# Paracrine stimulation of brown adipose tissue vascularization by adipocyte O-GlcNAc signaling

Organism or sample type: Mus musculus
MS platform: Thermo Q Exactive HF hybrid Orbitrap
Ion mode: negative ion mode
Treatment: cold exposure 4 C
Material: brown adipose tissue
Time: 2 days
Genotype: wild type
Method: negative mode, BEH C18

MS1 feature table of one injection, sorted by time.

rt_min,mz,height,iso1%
12.12,922.5820,6.3e4,-
12.12,856.6022,4.8e4,22
12.12,990.5702,2.5e4,-
12.13,834.5292,9.7e4,51
12.13,902.5174,4.3e4,54
12.13,824.5004,1.3e4,61
12.15,970.5054,1.3e4,-
12.17,885.5534,9.0e4,55
12.17,592.3643,2.0e4,34
12.18,449.3122,1.7e5,22
12.21,592.8660,1.4e4,50
12.22,769.5060,3.3e4,53
12.23,129.0194,2.1e4,-
12.24,143.0350,1.8e4,-
12.28,165.0194,3.0e5,-
12.29,826.5629,4.2e4,49
12.31,901.6008,2.2e4,-
12.31,856.5150,2.0e4,65
12.32,738.5100,4.5e4,39
12.33,788.5270,1.1e5,51
12.33,833.6106,8.6e4,-
12.33,968.5806,2.2e4,-
12.36,834.6167,2.4e4,29
12.37,1034.5563,2.1e4,55
12.37,956.5429,1.3e4,-
12.38,361.1630,2.1e4,-
12.38,143.0350,1.7e4,-
12.41,889.5579,1.4e4,-
12.42,302.9856,1.2e4,-
12.43,966.5708,1.0e5,55
12.43,821.5696,2.2e4,-
12.43,847.5866,1.8e4,-
12.44,914.5555,1.2e4,-
12.45,888.5538,2.4e4,-
12.45,215.0098,2.0e4,-
12.47,92.2905,1.1e5,-
12.47,207.6504,2.8e4,-
12.48,820.5657,4.3e4,-
12.48,92.4020,3.9e4,-
12.49,569.3372,1.6e4,50
